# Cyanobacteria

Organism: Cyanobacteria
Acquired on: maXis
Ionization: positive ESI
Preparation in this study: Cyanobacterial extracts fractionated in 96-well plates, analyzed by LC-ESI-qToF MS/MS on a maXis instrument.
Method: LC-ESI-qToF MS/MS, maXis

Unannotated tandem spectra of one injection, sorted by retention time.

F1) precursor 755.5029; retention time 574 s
strong (>30%): 285.2359 315.1082 373.1126 385.1803 415.1570 429.1819 469.2774 470.2839 479.3481 513.2634 541.2930 561.4434 751.4910 752.9850

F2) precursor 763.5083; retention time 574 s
strong (>30%): 469.2758 761.4819 763.4991
medium (5-30%): 131.0884 158.9580 256.8819 286.2437 464.2220 470.2744 507.3959 522.5958 535.2794 587.4606 605.4865

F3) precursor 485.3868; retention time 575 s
strong (>30%): 485.3809
medium (5-30%): 133.0964 226.1721 226.9579 228.2211 271.2334 282.9445 313.2717 354.2948 385.2274 414.1912 440.4207 468.3897 482.2970

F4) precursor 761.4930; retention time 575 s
strong (>30%): 133.1033 226.9467 285.2408 311.2529 469.2731 523.6088 536.2980
medium (5-30%): 111.1165 137.1316 286.2442 309.2511 447.3059 466.5350 522.5936

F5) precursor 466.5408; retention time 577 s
strong (>30%): 158.9675 214.2466 242.2787 249.2223 337.0919 337.2126 362.2093 363.7071 387.2024 397.1268 403.2264 426.5223 463.3931 464.7437

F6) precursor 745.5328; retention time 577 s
strong (>30%): 313.2689 562.4387 587.4597 743.4965
medium (5-30%): 158.9599 191.1751 250.9692 268.0564 314.2798 466.5307 588.4689 634.3283 708.4644 743.3404

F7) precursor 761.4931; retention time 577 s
strong (>30%): 315.1886 469.2753 470.2756 533.2663
medium (5-30%): 222.0126 226.9454 285.2379 311.2601 339.1708 349.2328 441.2352 522.5985 535.2755 657.3977

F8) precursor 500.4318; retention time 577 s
strong (>30%): 226.9441 500.4261
medium (5-30%): 158.9615 261.1187 362.9180 497.5768

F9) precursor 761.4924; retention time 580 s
strong (>30%): 469.2761 470.2807 533.2703
medium (5-30%): 211.2046 275.1987 285.2383 311.2525 315.1897 534.2751 535.2921 545.4177 758.4896 759.4949 759.6382

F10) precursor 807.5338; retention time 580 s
strong (>30%): 807.5220
medium (5-30%): 495.2861 497.3083 551.2797 719.4286 720.4391 759.4648 805.5062
weak (<5%): 333.2021 498.3133 552.2886 591.3101 679.4032 760.4758

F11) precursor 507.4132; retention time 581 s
strong (>30%): 150.1375 181.1018 207.1745 230.1737 239.2477 256.2578 257.2992 306.9041 333.7024 422.1972 441.1604 493.3877 504.6098 504.7529

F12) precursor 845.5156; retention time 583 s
strong (>30%): 843.4990
medium (5-30%): 226.9531 430.9082 497.3130 498.3067 509.2792 522.5958 695.4122 779.4900 797.5053 802.4495 807.5207 809.5204 843.5794

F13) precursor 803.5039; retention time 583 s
strong (>30%): 313.2737 497.3093 551.2827 553.2813 679.4045
medium (5-30%): 131.0311 333.2012 429.1808 469.2890 521.3106 522.5917 526.2666 579.3606 666.3950

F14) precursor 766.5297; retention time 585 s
strong (>30%): 469.2733 762.4901 763.4920 764.4980
medium (5-30%): 201.1107 226.9524 285.2381 316.1937 335.2529 470.2794 507.3947 535.2787 603.4403 643.4099

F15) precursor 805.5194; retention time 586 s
strong (>30%): 497.3035 675.3697
medium (5-30%): 226.9505 285.2379 313.2708 469.2753 494.5606 496.2930 498.3165 520.2876 588.4751 759.4810 789.4944 803.5015

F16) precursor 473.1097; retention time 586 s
strong (>30%): 471.1029
medium (5-30%): 116.0518 118.0571 128.1407 172.1129 220.0719 256.8240 286.0369 288.0329 370.8175 414.2484 454.4444 455.4277 471.3655

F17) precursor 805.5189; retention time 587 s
strong (>30%): 243.0822 316.0293 494.5593 495.5667 497.3112 498.3260 509.2842 519.2789 519.3361 522.6005 591.4336 675.3736 676.3762 788.4865

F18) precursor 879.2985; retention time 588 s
strong (>30%): 471.1042 473.1013
medium (5-30%): 116.0561 172.1142 285.2528 362.9200 472.1021 474.1000 475.0996 498.9036 501.1511 522.5871 533.2991 809.5364

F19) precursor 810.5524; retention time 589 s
strong (>30%): 807.5182 808.5227
medium (5-30%): 142.0601 239.1435 263.1656 319.0905 334.2267 427.1608 470.2835 497.3069 630.5309 676.3856 735.5488 763.4959

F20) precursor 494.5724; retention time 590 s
strong (>30%): 494.5659
weak (<5%): 95.0865 242.2844 244.2709 247.2100 267.8097 270.3138 280.2569 297.2929 398.7241 480.3671 489.8060 491.4552 492.5609

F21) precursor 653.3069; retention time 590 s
strong (>30%): 653.3008
medium (5-30%): 422.2454 451.2132 465.2281 466.2299 503.2386 504.2502 522.2967 549.2783 566.2878 567.2888 593.2750 607.2878 635.2851

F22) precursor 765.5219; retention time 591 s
strong (>30%): 765.5142
medium (5-30%): 285.2407 469.2802 470.2802 537.2994 761.4877 762.4764 763.4913
weak (<5%): 212.2071 311.2520 447.2965 507.4120 538.3043 604.4647

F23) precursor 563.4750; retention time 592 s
strong (>30%): 261.2196 285.2418 335.2550 336.2565 561.4100
medium (5-30%): 121.1006 135.1134 147.1116 158.9649 243.2116 286.2462 545.4532 546.4595 561.4506

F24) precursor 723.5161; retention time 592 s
strong (>30%): 261.2183 285.2401 335.2563 563.4619
medium (5-30%): 243.2072 286.2429 336.2586 545.4548 546.4517 561.4464 564.4665 565.4719 671.4898 707.5052

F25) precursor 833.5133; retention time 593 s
strong (>30%): 765.5095 766.5131 830.6088
medium (5-30%): 226.9479 430.9134 469.2746 470.2819 501.2701 522.5921 537.3011 767.5255 781.4969 787.4686 831.6151

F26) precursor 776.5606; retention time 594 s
strong (>30%): 373.1088 469.2753 541.2929 693.4174
medium (5-30%): 285.2430 301.0885 457.2081 555.3137 563.4681 564.4536 653.3829 694.4244 763.4914 764.4906

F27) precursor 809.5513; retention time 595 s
strong (>30%): 497.3008 807.5214
medium (5-30%): 146.1212 226.9482 335.2123 397.1467 498.3078 499.3176 553.3024 555.2932 562.1477 706.8191 805.4892 806.5066

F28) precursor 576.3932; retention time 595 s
strong (>30%): 147.1165 186.8871 210.1154 226.9518 271.9417 290.2526 325.2342 351.2506 352.2633 523.2206 561.4551 573.4731 574.3381 574.3966

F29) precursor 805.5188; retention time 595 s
strong (>30%): 97.0248 247.1341 270.1690 313.2769 314.2775 333.2006 497.3022 522.5972 549.2664 551.2743 553.2979 672.6208 693.4216 765.3921

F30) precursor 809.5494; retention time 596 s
strong (>30%): 497.2994 807.5211
medium (5-30%): 226.9569 241.0797 243.1019 297.1905 313.2748 335.2171 395.9892 498.3089 521.3647 553.2924 805.4935 806.5000

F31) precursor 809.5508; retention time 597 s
strong (>30%): 809.5389
medium (5-30%): 497.3073 807.5191
weak (<5%): 185.0391 226.9450 313.2664 333.2013 335.2149 498.3130 554.3002 709.4428 789.4963 805.5120 806.5037

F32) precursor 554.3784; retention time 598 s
strong (>30%): 554.3721
medium (5-30%): 551.3536 552.3956
weak (<5%): 200.9540 226.9543 257.1559 317.1982 320.1863 342.2207 382.1402 417.2455 422.2427 457.1258 551.8927

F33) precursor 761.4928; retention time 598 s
strong (>30%): 226.9585 285.2436 317.2064 469.2776 535.2814 537.3038 579.4553
medium (5-30%): 138.1330 277.2125 335.2535 369.2578 533.2688 603.4662 759.4983

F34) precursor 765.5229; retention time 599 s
strong (>30%): 763.4963 765.5125
medium (5-30%): 285.2435 313.2733 467.3705 469.2748 507.4030 508.4106 523.5970 761.4802 762.4844
weak (<5%): 413.2137 470.2792 522.6020

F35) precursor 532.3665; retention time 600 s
strong (>30%): 175.0916 184.8877 226.9500 276.1599 369.1909 395.2328 436.3545 453.7325 465.2153 475.3212 521.8937 529.3857 530.4132 530.5263

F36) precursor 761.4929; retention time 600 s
strong (>30%): 469.2769 470.2778 761.4832
medium (5-30%): 147.1242 155.1095 211.2005 226.9498 285.2393 460.7975 471.6789 537.3065 563.4541 757.4755 758.4855

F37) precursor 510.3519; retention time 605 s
strong (>30%): 508.5784
medium (5-30%): 135.1205 238.8976 309.0841 366.3133 374.9075 425.3040 470.2625 485.9157 490.3571 507.4004 507.5650 508.1720 508.4040

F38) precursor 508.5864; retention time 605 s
strong (>30%): 508.5800
medium (5-30%): 197.1019 232.1170 254.2819 256.2689 286.3032 340.0817 399.1974 411.4628 445.2596 489.7843 499.3687 505.3627 506.5683

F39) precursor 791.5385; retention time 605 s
strong (>30%): 791.5279
medium (5-30%): 134.0054 135.1159 259.1582 277.1831 313.2775 351.1486 423.1887 469.2883 495.2873 567.3147 773.5909 788.5596 789.6326

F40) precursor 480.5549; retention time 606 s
strong (>30%): 480.5495
medium (5-30%): 158.9630 169.0375 242.2895 245.0711 256.2929 270.3204 338.1904 369.1605 447.0336 478.4857

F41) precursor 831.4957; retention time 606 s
strong (>30%): 763.4970 764.4999 765.5101
medium (5-30%): 320.8603 339.1843 347.1802 466.5492 469.2841 494.5795 495.2082 495.2879 576.3098 766.5101 786.4849

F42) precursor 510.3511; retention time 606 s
strong (>30%): 508.5805
medium (5-30%): 256.2602 284.3029 451.7931 471.1115 507.5226 508.3141 508.4381 510.3438
weak (<5%): 270.2779 300.3015 338.2489 406.8008 508.3571

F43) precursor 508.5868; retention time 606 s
strong (>30%): 508.5808
medium (5-30%): 242.2811 256.3081 271.3227 284.2951 442.1696 469.2702 472.2672 474.2893 506.5579
weak (<5%): 356.8066 394.4436 402.3012 489.5111

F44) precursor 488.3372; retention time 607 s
strong (>30%): 488.3325
medium (5-30%): 136.1241 158.9655 266.1350 276.1502 278.1283 362.9307 403.4317 420.8743 451.4534 478.8562 485.3471 486.3535 486.5203

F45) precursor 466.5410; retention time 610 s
strong (>30%): 466.5345
weak (<5%): 226.9491 236.2390 242.2846 250.1478 302.8003 313.6602 320.2936 337.2941 362.9268 378.1863 383.2123 464.2606 464.3363

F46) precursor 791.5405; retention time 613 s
strong (>30%): 789.5085
medium (5-30%): 251.0612 313.2698 422.3263 423.3286 439.3444 440.3348 497.3086 508.5654 522.5891 523.5939 535.2881 741.4548 789.5968

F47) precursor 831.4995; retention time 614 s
strong (>30%): 763.4939 764.4988
medium (5-30%): 158.9643 299.0606 365.1746 497.3060 508.3910 522.6061 551.2753 552.2930 752.2736 765.5075 815.5032 828.5953

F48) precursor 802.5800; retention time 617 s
strong (>30%): 313.2728 497.3114 681.4222 721.4482 761.4819
medium (5-30%): 413.2655 414.2670 425.1704 465.2465 522.5942 569.3279 611.3792 625.3985 762.4923

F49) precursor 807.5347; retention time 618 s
strong (>30%): 807.5239
medium (5-30%): 497.3070 681.4171 721.4496 761.4799 762.4822
weak (<5%): 413.2664 498.3105 677.3871 678.3884 682.4207 722.4481 763.4835 789.5103

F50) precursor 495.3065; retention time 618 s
strong (>30%): 495.2994
weak (<5%): 226.9498 242.2806 270.3086 271.3178 283.7994 284.2690 329.8927 362.9293 371.0440 399.7977 421.7482 429.4676 475.6986

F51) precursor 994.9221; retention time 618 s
strong (>30%): 522.5943 523.6004
medium (5-30%): 524.6030
weak (<5%): 191.0628 226.9535 514.8651 521.4525 522.4229 522.6689 763.4791 791.5349 792.5404 874.4085 950.7391

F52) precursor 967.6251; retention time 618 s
strong (>30%): 494.5658 495.2983
medium (5-30%): 226.9499 495.5683 496.3040 496.5718 497.3089 537.2950 707.4401 763.4885 835.5469 963.6198
weak (<5%): 429.2531 724.4818

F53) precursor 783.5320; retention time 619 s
strong (>30%): 469.2769 783.5212
medium (5-30%): 301.0875 349.2317 373.1112 401.1519 429.1687 470.2851 541.2960 542.3002 555.3117 569.3333 654.3855 781.5073

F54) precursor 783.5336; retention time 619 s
strong (>30%): 783.5240
medium (5-30%): 301.0881 373.1104 469.2789 541.3020 781.5126
weak (<5%): 385.1832 433.3357 457.2012 470.2827 569.3293 589.4797 693.4347 694.4189

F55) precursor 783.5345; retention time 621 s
strong (>30%): 783.5230
medium (5-30%): 301.0871 315.1047 373.1093 469.2726 541.2916 781.5056
weak (<5%): 226.9544 350.2314 385.1818 470.2711 556.3145 569.3321 779.4954

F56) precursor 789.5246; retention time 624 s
strong (>30%): 192.1425 226.9516 243.9346 317.1961 351.2372 495.2941 497.3089 498.2960 509.2706 523.3104 533.2684 535.2843 618.6569 703.7067

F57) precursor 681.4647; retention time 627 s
strong (>30%): 93.0686 158.9796 226.9455 325.2423 379.1994 397.2061 466.5283 598.4229 611.4069 643.4313 664.4575 677.4302 677.4968 679.5030

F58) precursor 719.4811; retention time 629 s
strong (>30%): 185.0473 226.9535 441.2411 446.8832 471.1017 519.2932
medium (5-30%): 216.9181 331.7206 349.2447 361.7292 418.1384 442.2426 473.1103 515.8853

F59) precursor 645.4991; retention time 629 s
strong (>30%): 158.9596 177.1623 201.1883 207.1490 226.9540 332.1993 365.2126 379.3052 412.2134 442.8632 628.5032 642.4078 643.5110 643.9453

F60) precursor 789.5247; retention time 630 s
strong (>30%): 497.3071 498.3099 533.2697 719.4593 720.4724
medium (5-30%): 226.9471 243.9375 257.2097 285.2390 313.2751 315.1906 515.8960 522.5850 721.4673

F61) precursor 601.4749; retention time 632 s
strong (>30%): 601.4663
medium (5-30%): 130.1552 145.0980 158.9749 226.9472 229.1599 273.0981 323.1197 430.9259 503.5009 531.3967 578.2776 587.4506 598.3876

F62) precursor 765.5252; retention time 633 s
strong (>30%): 469.2766 763.4986
medium (5-30%): 158.9659 272.1786 313.2710 314.1745 325.1665 350.2421 470.2776 537.2894 587.4659 588.4721 606.4778 762.4865

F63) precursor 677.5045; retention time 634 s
strong (>30%): 677.4951
medium (5-30%): 127.0386 285.2428 317.2087 379.1985 388.8654 441.8843 466.5281 483.5397 486.9156 626.1500 642.4258 643.4149 667.3649

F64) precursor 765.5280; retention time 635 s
strong (>30%): 226.9499 313.2725 469.2748 470.2759 523.6038 763.4945
medium (5-30%): 149.1418 269.1692 490.2193 522.5936 535.2680 587.4686 605.4812 762.5268

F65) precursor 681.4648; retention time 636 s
strong (>30%): 681.4553
weak (<5%): 677.4915 678.4943 679.4497 679.4934

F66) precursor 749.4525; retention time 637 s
strong (>30%): 681.4525
medium (5-30%): 682.4578 683.4615 709.3743 711.3845 746.8278
weak (<5%): 299.0673 313.2723 453.2430 508.5891 682.6938 693.3491 745.5101 747.5927

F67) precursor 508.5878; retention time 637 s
strong (>30%): 107.0836 158.9652 170.1543 191.9108 242.2744 256.3202 257.3026 258.2964 270.3215 439.1576 453.7689 489.3251 492.4281 506.5515

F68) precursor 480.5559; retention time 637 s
strong (>30%): 140.9590 243.2916 243.9471 256.2947 257.2579 400.2589 406.7959 444.3015 456.3683 465.3538 476.7882 478.5263

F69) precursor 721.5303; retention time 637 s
strong (>30%): 721.5228
medium (5-30%): 158.9652 229.2236 239.2325 422.2546 441.2366 466.2817 466.5252 469.2646 568.9358 600.4854 685.4428 719.4631 719.8328

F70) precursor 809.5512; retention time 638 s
strong (>30%): 497.3080 721.4480 722.4500 791.5228 792.5303
medium (5-30%): 301.0889 498.3120 569.3288 583.3380 625.3867 640.4148 672.3998 680.4449 723.4549

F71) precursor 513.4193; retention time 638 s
strong (>30%): 513.4122
medium (5-30%): 226.9534 510.5870 510.8436 511.3418
weak (<5%): 306.8898 311.0110 379.7704 380.4456 471.1035 484.9719 511.3096 511.5546 511.8107

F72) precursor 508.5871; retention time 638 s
strong (>30%): 184.8821 252.2736 270.3089 278.8419 284.3325 346.7828 347.7323 381.2651 404.1389 464.5300 490.5368 494.0077 505.2990 506.4315

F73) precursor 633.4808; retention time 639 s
strong (>30%): 146.1182 216.9373 226.9494 362.9246 430.9128 498.8936 631.4426
medium (5-30%): 127.0296 135.1203 261.1738 492.2442 495.7256 506.3151 615.4632

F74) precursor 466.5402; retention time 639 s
strong (>30%): 466.5335
weak (<5%): 98.1066 109.1033 188.0948 214.2490 215.2504 226.9513 229.2750 242.2872 243.2856 365.2621 413.2607 442.7091 456.3219

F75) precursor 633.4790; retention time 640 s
strong (>30%): 158.9619 226.9494 362.9251 430.9160 631.0005 631.4406
medium (5-30%): 156.0776 273.9547 313.2651 417.2475 431.9183 498.8994 508.3327 598.3904

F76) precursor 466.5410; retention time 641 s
strong (>30%): 242.2814 243.2888 447.4033
medium (5-30%): 169.1875 209.1131 267.8226 270.3095 367.2048 422.4516 432.2853 435.3405 436.0758 440.9491 463.6558

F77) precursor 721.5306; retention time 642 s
strong (>30%): 721.5226
medium (5-30%): 147.1148 158.9633 226.9505 362.9464 582.9089 685.4368 686.4302 686.5106 715.4688 718.8085 719.4731 719.5984 719.8344

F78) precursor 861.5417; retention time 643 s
strong (>30%): 793.5500 794.5464
medium (5-30%): 226.9586 388.8549 498.3133 522.3223 522.5947 537.3019 795.5540 796.5715 815.5193 816.5356 859.5626 859.7240

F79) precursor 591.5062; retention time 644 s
strong (>30%): 261.2192 313.2727 335.2537 589.4453
medium (5-30%): 243.2092 252.8719 262.2273 320.8647 336.2585 388.8536 494.5717 573.4823 574.4891 588.5129

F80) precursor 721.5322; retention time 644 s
strong (>30%): 721.5215
medium (5-30%): 156.0705 212.2044 226.9514 340.1589 419.7892 430.9299 507.5666 515.8946 685.5277 706.4410 718.8115 719.4769 719.8184

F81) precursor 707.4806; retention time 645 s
strong (>30%): 166.9863 298.9952 318.2305 337.2754 386.1543 466.5422 494.5656 495.2832 495.5928 496.5725 553.3588 692.0242 705.4717 705.5894

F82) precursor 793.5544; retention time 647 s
strong (>30%): 791.5265
medium (5-30%): 158.9653 226.9507 285.8550 320.8633 362.9181 469.2882 497.3057 498.3019 522.5937 592.8055 660.8028 697.4150 789.5125

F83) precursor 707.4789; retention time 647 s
strong (>30%): 707.4708
medium (5-30%): 226.9508 352.8837 365.8976 397.2903 467.5280 502.9397 507.1039 543.4035 664.4543 704.5068 705.4917 705.5829 705.8166

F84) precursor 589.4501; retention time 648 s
strong (>30%): 589.4450
medium (5-30%): 127.0319 164.9198 226.9544 245.9753 264.2742 268.3016 320.8607 331.2025 457.3983 464.2987 495.4158 587.4092 587.5327

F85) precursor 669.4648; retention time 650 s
strong (>30%): 158.9610 226.9520 257.2067 285.2464 430.9056 441.2488 442.2472 447.2933 469.2777 470.2833
medium (5-30%): 161.0648 215.1450 523.3030 666.4721

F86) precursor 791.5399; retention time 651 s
strong (>30%): 497.3047 535.2941
medium (5-30%): 226.9534 360.2344 362.9290 438.5006 439.5057 469.2776 498.3180 536.2848 537.2985 660.4011 730.3947 789.5182

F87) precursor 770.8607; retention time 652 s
strong (>30%): 226.9494 313.2682 566.8891 589.4828 607.4875
medium (5-30%): 158.9601 179.1380 239.2328 277.2113 335.2502 430.9072 498.8971 590.4902 608.4973

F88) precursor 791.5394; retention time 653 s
strong (>30%): 791.5288
medium (5-30%): 497.3093 535.2875
weak (<5%): 185.0507 226.9468 313.2703 317.2070 341.2664 430.9075 498.3147 499.3141 536.2847 629.4640 789.4617

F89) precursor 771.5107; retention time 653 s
strong (>30%): 226.9492 313.2736 589.4797 590.4857 771.5010
medium (5-30%): 151.1078 277.2118 351.2505 430.9130 491.2614 493.2706 591.4809 607.4938 608.4980

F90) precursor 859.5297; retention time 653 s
strong (>30%): 791.5300 792.5284 793.5342
medium (5-30%): 226.9525 497.3105 522.5920 523.5988 535.2811 719.4600 792.6126 794.5433 813.5092 814.5289 857.6909

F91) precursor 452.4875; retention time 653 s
strong (>30%): 452.4826
medium (5-30%): 200.2099 218.9132 226.9574 252.8708 256.2650 259.0330 261.0325 360.3074 385.8964 413.2674 431.9707 450.3384 450.7398
